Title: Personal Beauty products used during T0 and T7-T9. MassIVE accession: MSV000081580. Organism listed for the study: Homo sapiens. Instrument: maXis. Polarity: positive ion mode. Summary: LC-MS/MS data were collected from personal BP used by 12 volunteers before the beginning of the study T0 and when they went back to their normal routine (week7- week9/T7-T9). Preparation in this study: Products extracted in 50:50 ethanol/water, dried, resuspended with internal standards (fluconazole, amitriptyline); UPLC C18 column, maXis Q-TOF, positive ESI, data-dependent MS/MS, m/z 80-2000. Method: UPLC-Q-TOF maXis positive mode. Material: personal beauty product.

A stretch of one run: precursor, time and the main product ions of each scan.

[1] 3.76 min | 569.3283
543.953 48
531.488 43
507.484 39
481.982 42
441.466 43
438.110 39
423.025 50
395.484 48
364.960 48
243.124 62
221.147 55
177.110 43
173.077 41
155.100 48
145.089 39
133.084 100
125.026 64
111.041 46

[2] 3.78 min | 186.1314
186.129 53
183.126 39
182.118 44
181.948 52
181.132 37
164.118 89
163.115 100
145.103 48
144.002 35
128.020 50
127.097 45
127.059 32
125.990 58
124.884 39
103.057 28
93.035 44
91.055 51

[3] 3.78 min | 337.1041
337.103 100
317.070 14
313.178 25
295.089 31
289.133 25
284.906 24
279.064 15
277.145 27
270.984 25
250.850 18
238.792 14
228.942 26
205.115 29
175.170 14
173.048 27
139.033 17
134.057 26
128.906 26

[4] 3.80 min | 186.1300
186.133 38
181.127 41
179.997 58
168.017 26
167.104 33
163.914 37
163.114 77
145.104 56
144.995 27
143.997 54
143.042 32
127.091 27
125.988 35
125.030 100
123.113 38
99.061 45
97.070 43
79.022 56

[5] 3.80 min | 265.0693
265.066 100
259.046 36
247.064 35
241.038 54
239.047 45
224.045 51
223.964 54
217.892 35
212.022 62
211.045 47
182.054 38
171.046 42
171.007 42
159.084 39
157.087 48
146.861 32
139.038 50
127.040 98

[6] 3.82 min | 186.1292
186.129 26
182.126 27
181.125 56
174.007 15
171.139 25
169.078 22
164.118 29
163.115 100
161.971 8
145.106 21
141.962 34
127.095 25
93.035 23
89.043 30
80.946 27

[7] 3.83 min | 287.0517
287.054 55
285.269 40
267.162 31
263.087 51
258.014 38
245.078 40
223.025 47
220.237 33
219.875 35
215.030 45
209.045 71
153.086 67
151.015 55
149.023 100
131.079 40
115.001 62
113.987 54
82.943 55

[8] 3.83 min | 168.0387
168.035 100
162.009 44
157.055 97
157.025 86
151.098 88
141.087 55
126.990 62
125.988 74
123.963 77
114.856 9
108.999 100
107.931 61
105.951 82

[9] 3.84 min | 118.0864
118.086 100
75.491 18

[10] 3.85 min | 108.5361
99.108 8
98.510 100
89.962 35
77.020 22

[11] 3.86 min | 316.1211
294.062 33
289.116 56
277.221 24
270.108 48
265.135 40
250.879 34
249.056 50
237.228 49
232.081 27
219.916 47
205.816 45
185.098 48
179.001 28
161.991 47
149.080 70
149.061 100
120.079 41
108.084 51

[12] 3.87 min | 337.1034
337.106 100
335.173 12
320.129 14
317.180 14
286.058 19
279.011 19
273.135 14
268.946 13
237.136 10
237.062 12
216.050 14
207.010 13
197.008 16
169.047 14
165.092 15
151.096 14
140.113 11
87.043 21

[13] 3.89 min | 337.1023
337.105 100
335.278 16
332.224 16
331.221 14
295.089 19
294.915 13
238.037 19
234.867 18
233.148 15
233.045 20
225.010 17
188.920 17
183.099 13
180.056 16
178.998 14
148.030 25
140.076 14
133.091 15

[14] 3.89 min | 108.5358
100.522 47
99.300 15
98.669 16
98.510 100
97.511 56
97.472 41
90.945 41
87.004 59

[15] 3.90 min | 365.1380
363.286 53
349.205 55
320.150 64
295.075 53
279.051 59
275.163 81
265.009 51
262.987 51
249.137 73
247.987 70
201.052 66
197.027 76
183.182 100
175.036 86
173.153 65
163.111 65
144.964 64
98.979 48

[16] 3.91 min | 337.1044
337.104 100
320.285 12
320.136 16
313.086 12
307.044 18
299.239 17
277.178 18
263.745 15
260.109 18
256.044 13
253.946 17
219.050 15
218.045 23
204.998 14
181.044 14
179.073 15
154.939 15
97.993 24

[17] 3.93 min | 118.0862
118.086 100
118.014 17

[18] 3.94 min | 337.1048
337.105 100
321.150 27
314.114 26
296.994 38
291.816 4
240.959 19
227.162 43
201.046 27
191.038 22
182.989 14
165.026 35
157.030 35
128.110 4

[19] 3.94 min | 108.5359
98.509 100

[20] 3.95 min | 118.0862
118.086 100
90.525 16

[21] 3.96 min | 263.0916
263.092 100
245.140 5
223.028 5
218.089 5
205.053 21
191.063 5
180.077 6
179.071 10
178.090 6
161.013 7
159.014 6
155.070 6
139.098 6
137.059 8
128.007 7
127.043 5
125.060 7
97.029 6

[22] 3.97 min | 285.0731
285.074 100
259.052 33
249.153 17
243.239 26
227.063 24
212.984 26
201.050 21
196.038 24
164.029 27
127.143 28
111.116 41

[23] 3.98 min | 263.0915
263.092 100
241.089 8
239.041 6
222.055 6
208.948 6
205.049 18
198.143 11
189.040 10
180.077 6
179.068 15
151.078 17
143.992 7
139.040 8
138.066 7
137.062 25
125.059 14
115.076 9
98.972 7

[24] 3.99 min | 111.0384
108.531 41
101.147 5
99.532 50
99.014 100
98.512 68
86.998 45

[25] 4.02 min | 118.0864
118.086 100
107.515 17

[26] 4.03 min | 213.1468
213.147 100
201.140 42
184.168 24
172.965 31
168.107 32
162.047 39
160.988 27
155.046 26
149.094 25
144.001 27
125.986 31
82.943 32

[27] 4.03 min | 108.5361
99.152 12
98.511 100
96.014 32
87.000 25
86.506 26
79.576 28

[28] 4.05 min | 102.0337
97.027 60
88.025 100
79.018 78

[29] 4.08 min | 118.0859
118.087 100
96.532 19

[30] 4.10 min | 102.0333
100.034 10
97.029 21
88.021 100
87.952 6
87.939 11
79.017 97

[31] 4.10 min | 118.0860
118.087 100
113.967 17

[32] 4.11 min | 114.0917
114.092 100
97.002 16

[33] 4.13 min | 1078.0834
934.724 7
929.480 9
843.768 8
809.222 8
664.677 7
650.262 8
643.290 8
597.860 8
569.032 10
562.860 7
467.794 11
337.108 10
239.087 8
173.077 7
167.096 8
158.086 23
157.084 100
154.092 11

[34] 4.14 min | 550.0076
540.507 71
532.515 35
531.996 44
528.497 45
527.493 52
526.990 100
525.996 50
519.494 50
519.023 39
510.085 43
449.952 41
445.141 36
295.195 36
248.996 40
238.037 35
149.983 35
133.967 42
115.963 50

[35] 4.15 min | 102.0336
97.030 48
88.022 100
79.018 52

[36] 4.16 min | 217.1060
217.102 100
213.153 29
200.909 10
197.011 23
194.988 21
193.131 21
192.986 22
175.115 20
160.988 17
159.079 23
157.082 27
155.078 19
153.981 37
125.088 18
115.059 33
105.035 16
80.998 21

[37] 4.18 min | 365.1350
365.135 100
363.245 29
353.902 12
347.324 19
332.159 24
323.056 43
323.031 22
313.086 21
304.177 29
253.088 4
245.106 31
192.952 29
175.091 11
123.047 44

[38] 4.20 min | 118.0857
118.084 100
107.518 14
105.301 22

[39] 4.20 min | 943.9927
943.983 100
917.946 24
890.187 14
797.108 14
777.734 14
764.694 16
743.188 11
725.208 14
647.603 24
612.093 15
563.761 13
475.149 15
473.945 12
457.076 18
365.145 17
323.245 13
264.895 11
198.106 16

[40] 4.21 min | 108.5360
99.593 9
99.359 20
98.758 21
98.512 100
97.513 39
95.007 41
94.322 49
90.943 15
89.614 16
89.589 16
89.510 45
87.446 10
87.004 61

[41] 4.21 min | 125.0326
125.033 70
106.991 55
102.025 100
95.032 94

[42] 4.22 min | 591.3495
570.194 14
494.960 19
466.874 14
443.234 16
431.861 14
428.854 16
420.987 15
395.476 19
371.053 15
349.097 17
342.914 18
341.929 18
328.131 13
297.244 17
279.200 24
278.191 100
269.171 15
233.133 22

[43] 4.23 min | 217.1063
217.104 100
201.086 21
192.963 26
184.060 19
176.956 35
172.100 26
137.019 16
98.975 32
83.083 21

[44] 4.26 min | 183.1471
183.150 36
178.988 34
165.054 58
162.003 51
161.963 36
160.975 56
159.965 80
157.144 47
147.081 39
142.975 47
141.959 78
133.005 67
113.965 57
97.970 100
90.951 46

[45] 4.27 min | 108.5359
99.104 16
98.588 16
98.510 100
98.013 41
89.505 39
87.002 79

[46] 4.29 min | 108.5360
98.013 94
97.031 73
87.004 100
78.000 61

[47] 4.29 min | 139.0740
122.065 100
121.098 21
121.072 35
121.026 22
110.017 41
98.958 27
94.045 25
84.958 25

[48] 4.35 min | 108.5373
106.515 15
98.511 100
97.515 43
89.505 23

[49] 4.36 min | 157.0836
157.083 100

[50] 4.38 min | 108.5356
98.511 100
98.263 8
98.015 7
97.696 7
97.514 22
89.507 44
87.975 10

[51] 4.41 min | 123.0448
123.044 41
111.039 18
105.030 16
102.034 21
101.123 14
99.909 4
97.033 23
88.023 100
82.019 21
80.018 20
79.017 43

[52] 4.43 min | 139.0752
122.065 40
121.066 100
121.028 30
116.967 55
100.024 54
98.989 47
98.952 34
93.068 44

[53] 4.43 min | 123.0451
123.046 100
111.037 90
105.032 24
100.030 96
99.023 29
97.027 46
96.945 21
91.027 62
88.023 61
79.019 49

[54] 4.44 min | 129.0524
129.056 100
116.541 59

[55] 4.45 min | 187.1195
187.120 100
185.236 34
168.076 52
167.948 27
163.119 34
163.007 26
108.049 39
102.969 32

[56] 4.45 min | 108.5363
106.045 27
98.015 96
96.008 100
87.006 87

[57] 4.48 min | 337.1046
337.104 100
315.059 12
300.003 9
295.127 16
286.011 8
266.873 20
254.992 17
254.022 9
231.019 22
176.972 16
164.962 14

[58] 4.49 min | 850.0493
850.039 43
819.655 34
809.001 46
808.006 100
781.938 40
677.997 45
619.078 53
616.751 55
572.937 39
559.164 39
537.011 45
506.616 35
505.270 38
487.181 39
455.960 41
451.957 35
388.788 55
343.125 33

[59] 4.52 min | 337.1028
337.104 100
296.050 14
280.108 17
279.091 23
256.980 11
252.942 16
233.097 17
227.132 12
191.101 16
191.068 19
186.135 19
163.981 12
146.106 13
128.108 14
109.101 15
102.948 22
101.059 15
87.052 20

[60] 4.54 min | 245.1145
245.117 100
230.165 45
219.012 26
211.137 48
205.018 52
204.987 29
187.989 49
184.206 78
179.025 41
162.001 16
135.079 22
97.991 38
95.085 49
